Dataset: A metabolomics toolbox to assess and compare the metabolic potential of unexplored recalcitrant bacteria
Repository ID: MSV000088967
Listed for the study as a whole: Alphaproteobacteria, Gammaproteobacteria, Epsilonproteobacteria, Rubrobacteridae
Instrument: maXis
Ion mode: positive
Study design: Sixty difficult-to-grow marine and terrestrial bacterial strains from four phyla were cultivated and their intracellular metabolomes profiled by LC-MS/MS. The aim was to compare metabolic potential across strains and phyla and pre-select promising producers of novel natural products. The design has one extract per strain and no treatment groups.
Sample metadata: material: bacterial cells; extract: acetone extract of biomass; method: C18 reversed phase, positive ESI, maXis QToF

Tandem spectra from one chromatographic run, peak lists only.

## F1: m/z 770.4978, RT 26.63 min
m/z;rel_int [%]
90.9772;13
226.9527;16
362.9285;12
430.9172;7
736.5048;100
737.0079;89
737.5083;44
738.0093;15

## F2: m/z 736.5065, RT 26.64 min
m/z;rel_int [%]
309.2805;5
310.2830;1
736.5043;100

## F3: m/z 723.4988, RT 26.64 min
m/z;rel_int [%]
283.2639;2
723.4967;100

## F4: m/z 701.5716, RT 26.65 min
m/z;rel_int [%]
90.9770;18
158.9650;3
226.9525;28
362.9287;7
631.4675;5
701.5715;100

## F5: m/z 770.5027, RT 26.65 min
m/z;rel_int [%]
90.9769;18
158.9650;7
226.9519;13
362.9287;11
430.9138;7
736.5048;100
737.0059;97
737.5063;44
738.0103;16

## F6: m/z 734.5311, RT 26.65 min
m/z;rel_int [%]
81.0700;8
309.2805;100
310.2835;26
734.5302;10

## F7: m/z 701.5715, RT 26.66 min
m/z;rel_int [%]
90.9769;7
226.9529;22
294.9413;2
362.9281;5
631.4714;3
701.5710;100

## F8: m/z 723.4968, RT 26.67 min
m/z;rel_int [%]
129.9878;3
265.9642;3
309.2797;3
723.4964;100

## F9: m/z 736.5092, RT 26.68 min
m/z;rel_int [%]
309.2803;4
310.2824;1
736.5048;100

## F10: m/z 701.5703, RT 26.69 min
m/z;rel_int [%]
90.9771;6
226.9522;19
294.9386;2
362.9265;3
631.4698;2
701.5712;100

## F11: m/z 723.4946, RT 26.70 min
m/z;rel_int [%]
129.9878;2
283.2634;2
304.9757;2
723.4956;100

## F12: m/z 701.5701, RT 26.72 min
m/z;rel_int [%]
90.9772;5
226.9527;17
294.9405;2
362.9286;4
701.5703;100

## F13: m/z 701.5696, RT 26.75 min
m/z;rel_int [%]
90.9768;8
158.9654;3
226.9524;22
362.9281;6
430.9178;2
701.5715;100

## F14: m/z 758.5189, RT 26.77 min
m/z;rel_int [%]
226.9518;5
723.4958;5
758.5178;100

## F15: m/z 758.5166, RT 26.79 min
m/z;rel_int [%]
226.9527;3
265.9637;2
309.2805;4
758.5186;100

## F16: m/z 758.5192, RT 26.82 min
m/z;rel_int [%]
129.9887;2
158.9652;1
226.9524;2
265.9626;1
309.2797;5
310.2818;2
758.5169;100

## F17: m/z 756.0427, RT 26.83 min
m/z;rel_int [%]
226.9537;21
309.2805;100
310.2846;20

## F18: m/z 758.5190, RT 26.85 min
m/z;rel_int [%]
129.9876;1
265.9638;1
309.2805;5
310.2847;1
756.5397;1
758.5174;100

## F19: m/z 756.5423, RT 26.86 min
m/z;rel_int [%]
265.9635;12
309.2804;100
310.2835;21
756.5415;10

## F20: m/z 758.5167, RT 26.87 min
m/z;rel_int [%]
90.9768;1
226.9520;1
265.9642;1
309.2805;5
310.2829;1
758.5168;100

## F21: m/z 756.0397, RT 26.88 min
m/z;rel_int [%]
271.1521;9
309.2804;100
310.2844;20
756.0413;15

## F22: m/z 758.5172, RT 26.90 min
m/z;rel_int [%]
226.9531;1
265.9655;1
309.2802;5
310.2832;1
758.5174;100

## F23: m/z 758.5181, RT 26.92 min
m/z;rel_int [%]
265.9638;1
309.2804;5
310.2813;1
756.5433;1
758.5174;100

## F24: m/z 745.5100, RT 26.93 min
m/z;rel_int [%]
90.9773;4
265.9630;4
745.5095;100

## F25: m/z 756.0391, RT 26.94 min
m/z;rel_int [%]
90.9773;9
226.9521;12
309.2798;100
310.2818;18
753.9983;11
756.0408;13

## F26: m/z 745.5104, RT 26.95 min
m/z;rel_int [%]
226.9519;3
265.9628;4
745.5087;100

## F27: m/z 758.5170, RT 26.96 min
m/z;rel_int [%]
226.9535;1
265.9626;1
309.2800;4
310.2826;1
758.5170;100

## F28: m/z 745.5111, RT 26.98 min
m/z;rel_int [%]
226.9525;3
265.9647;3
283.2659;3
745.5098;100

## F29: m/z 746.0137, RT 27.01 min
m/z;rel_int [%]
745.5107;100
746.0120;80

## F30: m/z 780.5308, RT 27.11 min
m/z;rel_int [%]
85.9980;5
90.9774;5
129.9880;18
226.9526;11
265.9640;21
304.9745;10
309.2810;6
401.9391;7
440.9513;6
780.5312;100

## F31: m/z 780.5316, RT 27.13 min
m/z;rel_int [%]
85.9983;4
90.9771;3
129.9885;10
226.9527;4
265.9643;13
304.9752;5
309.2806;4
401.9384;4
440.9516;3
780.5322;100

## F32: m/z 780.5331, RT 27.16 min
m/z;rel_int [%]
90.9771;2
129.9884;7
226.9532;2
265.9648;9
304.9761;3
309.2802;4
401.9381;2
440.9513;1
508.9392;2
780.5316;100

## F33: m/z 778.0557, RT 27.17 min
m/z;rel_int [%]
85.9979;19
90.9772;36
129.9883;76
158.9651;18
226.9524;40
265.9641;68
304.9743;24
309.2806;100
310.2817;24
401.9372;22
778.0546;20

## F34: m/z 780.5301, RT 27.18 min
m/z;rel_int [%]
85.9981;1
90.9773;1
129.9884;5
226.9511;2
265.9633;6
304.9752;3
309.2804;5
310.2837;2
401.9405;1
778.5569;1
780.5316;100

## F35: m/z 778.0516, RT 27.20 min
m/z;rel_int [%]
90.9771;35
129.9879;64
226.9529;35
265.9640;70
304.9757;22
309.2808;100
310.2844;22
778.0535;24

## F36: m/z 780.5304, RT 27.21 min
m/z;rel_int [%]
90.9769;2
129.9881;5
226.9528;1
265.9632;5
304.9745;2
309.2805;4
310.2834;1
362.9293;1
401.9402;1
780.5311;100

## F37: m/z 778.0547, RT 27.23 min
m/z;rel_int [%]
129.9881;28
226.9521;15
265.9629;41
304.9734;20
309.2803;100
310.2838;18
778.0494;16

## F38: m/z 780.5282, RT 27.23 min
m/z;rel_int [%]
85.9974;1
90.9771;2
129.9883;4
226.9519;2
265.9631;6
304.9740;2
309.2797;4
310.2833;2
440.9506;1
780.5307;100

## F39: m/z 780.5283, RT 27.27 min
m/z;rel_int [%]
85.9978;1
90.9768;1
129.9881;5
226.9529;2
265.9632;5
304.9750;3
309.2796;5
310.2846;1
401.9377;2
440.9489;1
780.5308;100

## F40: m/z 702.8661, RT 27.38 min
m/z;rel_int [%]
90.9771;38
158.9650;10
226.9525;100
227.9551;4
228.9564;1
294.9402;10
362.9282;22
363.9307;1
430.9160;9
498.9030;2
566.8902;1

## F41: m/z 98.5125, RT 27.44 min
m/z;rel_int [%]
55.9345;7
57.9347;12
59.9303;7
68.9939;5
72.9374;40
74.9370;3
77.0012;3
77.9989;41
78.9994;13
79.9968;5
81.9378;20
82.9968;13
83.9974;5
86.0068;3
87.0044;100
88.0047;31
89.0022;11
90.9477;3
96.0098;19
97.0101;28

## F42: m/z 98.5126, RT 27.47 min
m/z;rel_int [%]
55.9345;8
57.9347;5
59.9304;3
68.9938;6
72.9373;37
74.9376;3
77.9991;36
78.9995;9
81.9376;19
82.9967;12
86.0069;5
87.0043;100
88.0048;21
89.0025;7
90.9480;5
96.0098;23
97.0100;18

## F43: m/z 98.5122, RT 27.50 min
m/z;rel_int [%]
55.9343;4
57.9348;3
68.9938;7
72.9373;34
74.9379;2
77.0009;2
77.9989;38
78.9995;5
81.9375;15
82.9968;15
83.9972;3
86.0071;4
87.0043;100
88.0045;14
89.0024;3
90.9482;2
96.0099;21
97.0101;11

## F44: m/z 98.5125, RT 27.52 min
m/z;rel_int [%]
55.9345;5
68.9938;5
70.9423;2
72.9372;26
77.9990;36
78.9998;3
81.9378;10
82.9969;13
86.0070;4
87.0044;100
88.0050;9
89.0026;3
90.9482;3
96.0099;21
97.0004;2
97.0099;8

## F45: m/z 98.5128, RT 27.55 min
m/z;rel_int [%]
55.9346;5
57.9351;2
68.9936;6
72.9374;27
77.0019;2
77.9990;44
78.9993;3
79.9975;2
81.9377;15
82.9969;21
83.9975;2
86.0065;6
87.0044;100
88.0050;11
89.0024;3
96.0100;17
97.0002;3
97.0099;6

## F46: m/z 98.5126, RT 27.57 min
m/z;rel_int [%]
55.9343;4
68.9938;7
72.9374;25
77.0014;2
77.9990;42
78.9992;4
81.9375;12
82.9969;17
86.0067;4
87.0043;100
88.0044;7
89.0027;2
90.9487;2
96.0098;20
97.0012;2
97.0100;7

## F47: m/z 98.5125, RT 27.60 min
m/z;rel_int [%]
55.9344;9
57.9347;3
68.9933;5
72.9373;40
77.0018;2
77.9990;37
78.9993;3
79.9968;2
81.9377;20
82.9967;17
86.0065;5
87.0043;100
88.0047;7
89.0026;3
90.9480;3
96.0095;20
97.0004;3
97.0100;4

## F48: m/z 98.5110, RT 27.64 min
m/z;rel_int [%]
55.9345;5
68.9935;5
72.9374;27
77.0013;2
77.9992;33
78.9990;2
81.9377;11
82.9969;15
86.0063;6
87.0043;100
88.0045;8
89.0024;2
90.9478;3
95.0124;2
96.0099;18
97.0001;2
97.0103;5

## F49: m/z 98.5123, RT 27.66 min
m/z;rel_int [%]
55.9346;7
68.9932;3
70.9416;2
72.9372;37
77.9990;36
81.9377;17
82.9966;14
86.0065;4
87.0042;100
88.0044;8
90.9480;3
96.0098;20
97.0098;4

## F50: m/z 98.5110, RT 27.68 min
m/z;rel_int [%]
55.9347;5
68.9940;5
70.9422;2
71.9295;1
72.9373;28
77.0016;2
77.9992;31
78.9990;3
81.9380;12
82.9969;14
86.0065;4
87.0044;100
88.0041;4
90.9484;2
96.0099;19
97.0005;1
97.0098;5

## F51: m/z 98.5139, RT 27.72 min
m/z;rel_int [%]
55.9347;3
68.9939;6
70.9419;2
72.9373;29
77.0012;2
77.9990;41
78.9993;2
81.9377;13
82.9965;12
86.0071;4
87.0043;100
88.0047;6
90.9482;2
96.0101;21
97.0000;2
97.0104;4

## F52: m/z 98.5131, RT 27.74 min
m/z;rel_int [%]
55.9345;8
68.9939;4
72.9372;44
77.9988;30
81.9377;21
82.9968;14
86.0070;4
87.0043;100
88.0049;5
90.9478;3
96.0098;26
97.0102;5

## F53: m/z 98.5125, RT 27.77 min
m/z;rel_int [%]
55.9346;8
68.9936;4
72.9372;43
77.9990;39
81.9377;19
82.9965;15
86.0065;5
87.0043;100
88.0045;7
90.9485;5
96.0099;25
97.0005;4
97.0102;5

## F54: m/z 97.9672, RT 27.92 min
m/z;rel_int [%]
55.9347;6
68.9934;3
72.9373;29
77.9988;32
81.9374;13
82.9968;9
86.0068;4
87.0042;100
88.0045;4
90.9480;4
96.0096;20
